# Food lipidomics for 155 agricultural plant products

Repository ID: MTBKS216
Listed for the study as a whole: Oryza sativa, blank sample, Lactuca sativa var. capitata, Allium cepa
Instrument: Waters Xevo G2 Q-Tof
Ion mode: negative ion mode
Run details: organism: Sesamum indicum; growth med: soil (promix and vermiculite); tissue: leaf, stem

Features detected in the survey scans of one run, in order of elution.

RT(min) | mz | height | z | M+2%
12.46 | 319.227 | 1.5e2 | - | -
12.46 | 377.276 | 2.2e2 | - | -
12.46 | 697.475 | 1.6e2 | - | -
12.46 | 146.965 | 4.8e2 | - | -
12.47 | 324.712 | 2.3e2 | - | -
12.47 | 696.463 | 1.8e2 | - | -
12.47 | 139.005 | 1.5e2 | - | -
12.47 | 318.721 | 1.5e2 | - | -
12.48 | 243.903 | 2.2e2 | - | -
12.48 | 243.947 | 1.2e2 | - | -
12.48 | 669.434 | 1.3e2 | - | -
12.49 | 123.057 | 2.0e2 | - | -
12.49 | 243.896 | 1.3e2 | - | -
12.49 | 133.015 | 2.0e2 | - | -
12.49 | 492.106 | 1.6e2 | - | -
12.50 | 320.712 | 4.4e2 | - | -
12.50 | 299.201 | 4.1e2 | - | -
12.50 | 144.882 | 3.8e2 | - | -
12.51 | 130.038 | 1.9e2 | - | -
12.51 | 124.052 | 1.2e2 | - | -
12.51 | 101.931 | 2.6e2 | - | -
12.51 | 318.721 | 1.7e2 | - | -
12.51 | 107.022 | 1.4e2 | - | -
12.52 | 199.805 | 2.0e2 | - | -
12.53 | 324.718 | 1.4e2 | - | -
12.53 | 324.713 | 1.8e2 | - | -
12.53 | 322.716 | 2.9e2 | - | -
12.54 | 195.806 | 2.4e2 | - | -
12.54 | 671.473 | 2.3e2 | - | -
12.54 | 695.471 | 2.0e2 | - | -
12.54 | 197.808 | 4.6e2 | - | -
12.54 | 219.843 | 3.6e2 | - | -
12.55 | 693.425 | 2.0e2 | - | -
12.55 | 221.843 | 2.8e2 | - | -
12.56 | 243.901 | 1.5e2 | - | -
12.56 | 240.868 | 1.2e2 | - | -
12.56 | 142.883 | 2.8e2 | - | -
12.56 | 256.870 | 1.3e2 | - | -
12.57 | 191.016 | 2.6e2 | - | -
12.57 | 671.457 | 3.7e2 | - | -
12.57 | 139.007 | 1.3e2 | - | -
12.58 | 320.720 | 4.2e2 | - | -
12.58 | 669.459 | 1.4e2 | - | -
12.58 | 144.881 | 4.2e2 | - | -
12.58 | 195.810 | 3.2e2 | - | -
12.59 | 199.806 | 1.2e2 | - | -
12.61 | 322.713 | 6.3e2 | - | -
12.61 | 124.050 | 3.8e2 | - | -
12.61 | 695.473 | 2.8e2 | - | -
12.61 | 107.026 | 1.5e2 | - | -
12.61 | 320.712 | 5.1e2 | - | -
12.61 | 299.196 | 5.1e2 | - | -
12.61 | 146.966 | 4.9e2 | - | -
12.61 | 121.040 | 1.6e2 | - | -
12.62 | 168.992 | 1.6e2 | - | -
12.62 | 669.454 | 4.0e2 | - | -
12.63 | 191.017 | 2.0e2 | - | -
12.63 | 162.893 | 1.2e2 | - | -
12.63 | 134.033 | 1.3e2 | - | -
12.63 | 159.895 | 1.3e2 | - | -
12.64 | 106.041 | 2.4e2 | - | -
12.64 | 144.882 | 3.4e2 | - | -
12.64 | 696.474 | 2.0e2 | - | -
12.65 | 258.899 | 4.6e2 | - | -
12.65 | 671.455 | 3.2e2 | - | -
12.65 | 119.023 | 2.5e2 | - | -
12.66 | 159.980 | 1.5e2 | - | -
12.66 | 107.024 | 2.4e2 | - | -
12.66 | 195.811 | 1.5e2 | - | -
12.67 | 693.455 | 2.5e2 | - | -
12.68 | 243.955 | 2.6e2 | - | -
12.68 | 672.477 | 1.6e2 | - | -
12.69 | 255.822 | 2.8e2 | - | -
12.69 | 134.895 | 1.7e2 | - | -
12.69 | 324.716 | 1.4e2 | - | -
12.70 | 219.848 | 6.2e2 | - | -
12.70 | 221.843 | 3.4e2 | - | -
12.70 | 169.875 | 1.3e2 | - | -
12.71 | 695.474 | 3.3e2 | - | -
12.71 | 106.039 | 1.3e2 | - | -
12.71 | 320.720 | 3.1e2 | - | -
12.72 | 107.026 | 1.6e2 | - | -
12.72 | 182.840 | 1.7e2 | - | -
12.73 | 318.724 | 3.2e2 | - | -
12.73 | 221.838 | 3.2e2 | - | -
12.73 | 148.054 | 1.3e2 | - | -
12.74 | 146.968 | 4.6e2 | - | -
12.74 | 695.456 | 3.3e2 | - | -
12.74 | 144.880 | 2.4e2 | - | -
12.75 | 111.006 | 1.2e2 | - | -
12.75 | 243.901 | 3.0e2 | - | -
12.75 | 219.844 | 3.6e2 | - | -
12.75 | 672.477 | 1.8e2 | - | -
12.75 | 136.052 | 1.5e2 | - | -
12.76 | 146.961 | 2.5e2 | - | -
12.76 | 159.978 | 2.4e2 | - | -
12.76 | 121.040 | 1.8e2 | - | -
12.77 | 158.976 | 6.2e2 | - | -
12.77 | 144.884 | 3.8e2 | - | -
12.77 | 696.472 | 1.8e2 | - | -
12.77 | 123.053 | 1.4e2 | - | -
12.77 | 255.821 | 1.8e2 | - | -
12.78 | 187.860 | 2.0e2 | - | -
12.78 | 320.717 | 2.8e2 | - | -
12.79 | 697.473 | 3.2e2 | - | -
12.79 | 197.808 | 2.3e2 | - | -
12.79 | 699.483 | 1.7e2 | - | -
12.79 | 189.860 | 1.4e2 | - | -
12.79 | 191.018 | 5.0e2 | - | -
12.79 | 195.812 | 4.1e2 | - | -
12.79 | 390.868 | 1.2e2 | - | -
12.80 | 695.461 | 6.2e2 | - | -
12.80 | 221.843 | 3.8e2 | - | -
12.80 | 297.868 | 2.1e2 | - | -
12.80 | 107.024 | 2.8e2 | - | -
12.81 | 162.836 | 2.0e2 | - | -
12.82 | 134.037 | 3.6e2 | - | -
12.82 | 111.008 | 1.8e2 | - | -
12.83 | 219.848 | 5.1e2 | - | -
12.83 | 221.846 | 4.8e2 | - | -
12.84 | 142.884 | 3.4e2 | - | -
12.84 | 167.875 | 3.3e2 | - | -
12.84 | 146.959 | 1.3e2 | - | -
12.85 | 119.023 | 3.9e2 | - | -
12.85 | 322.716 | 6.4e2 | - | -
12.85 | 197.809 | 2.6e2 | - | -
12.85 | 257.816 | 1.9e2 | - | -
12.85 | 146.944 | 1.4e2 | - | -
12.85 | 109.043 | 6.6e2 | - | -
12.85 | 123.056 | 1.3e2 | - | -
12.86 | 146.966 | 3.5e2 | - | -
12.86 | 100.930 | 2.1e2 | - | -
12.87 | 672.474 | 2.2e2 | - | -
12.88 | 263.889 | 2.4e2 | - | -
12.88 | 187.863 | 1.7e2 | - | -
12.89 | 297.871 | 1.5e2 | - | -
12.90 | 189.863 | 1.5e2 | - | -
12.90 | 219.844 | 5.3e2 | - | -
12.91 | 221.842 | 3.8e2 | - | -
12.91 | 195.812 | 1.7e2 | - | -
12.91 | 136.049 | 2.1e2 | - | -
12.92 | 100.934 | 6.3e2 | - | -
12.93 | 123.054 | 1.8e2 | - | -
12.94 | 191.019 | 4.7e2 | - | -
12.94 | 320.717 | 3.9e2 | - | -
12.94 | 146.969 | 3.0e2 | - | -
12.94 | 303.940 | 1.4e2 | - | -
12.94 | 318.719 | 1.2e2 | - | -
12.95 | 322.710 | 4.2e2 | - | -
12.96 | 111.009 | 1.7e2 | - | -
12.96 | 187.863 | 2.5e2 | - | -
12.96 | 693.452 | 1.9e2 | - | -
12.96 | 219.843 | 5.0e2 | - | -
12.96 | 174.955 | 3.2e2 | - | -
12.96 | 182.840 | 2.0e2 | - | -
12.97 | 191.015 | 3.8e2 | - | -
12.97 | 671.459 | 2.2e2 | - | -
12.97 | 324.716 | 2.1e2 | - | -
12.98 | 142.883 | 2.6e2 | - | -
12.99 | 144.879 | 2.1e2 | - | -
12.99 | 191.019 | 2.8e2 | - | -
12.99 | 819.527 | 2.0e2 | - | -
13.00 | 182.836 | 1.9e2 | - | -
13.00 | 322.712 | 5.0e2 | - | -
13.00 | 106.039 | 1.3e2 | - | -
13.00 | 669.453 | 1.2e2 | - | -
13.01 | 130.965 | 1.7e2 | - | -
13.01 | 146.963 | 3.8e2 | - | -
13.02 | 109.044 | 4.3e2 | - | -
13.02 | 158.974 | 3.7e2 | - | -
13.02 | 322.716 | 4.4e2 | - | -
13.03 | 123.058 | 1.7e2 | - | -
13.03 | 182.842 | 1.2e2 | - | -
13.03 | 120.057 | 1.2e2 | - | -
13.05 | 174.956 | 3.4e2 | - | -
13.06 | 164.834 | 2.3e2 | - | -
13.06 | 162.841 | 4.1e2 | - | -
13.06 | 146.964 | 2.9e2 | - | -
13.07 | 219.849 | 4.9e2 | - | -
13.07 | 146.967 | 2.6e2 | - | -
13.07 | 221.847 | 2.4e2 | - | -
13.07 | 324.719 | 2.2e2 | - | -
13.08 | 304.915 | 1.4e2 | - | -
13.08 | 144.059 | 1.4e2 | - | -
13.08 | 144.884 | 2.4e2 | - | -
13.08 | 106.042 | 1.7e2 | - | -
13.09 | 137.006 | 1.3e2 | - | -
13.10 | 819.527 | 1.8e2 | - | -
13.10 | 158.971 | 1.6e2 | - | -
13.10 | 130.969 | 3.5e2 | - | -
13.10 | 100.933 | 3.2e2 | - | -
13.10 | 121.039 | 2.2e2 | - | -
13.10 | 257.822 | 1.4e2 | - | -
13.10 | 188.975 | 1.3e2 | - | -
13.11 | 182.835 | 1.8e2 | - | -
13.11 | 109.040 | 4.1e2 | - | -
13.11 | 187.860 | 3.1e2 | - | -
13.11 | 261.896 | 1.8e2 | - | -
13.11 | 320.715 | 3.6e2 | - | -
13.11 | 162.839 | 1.7e2 | - | -
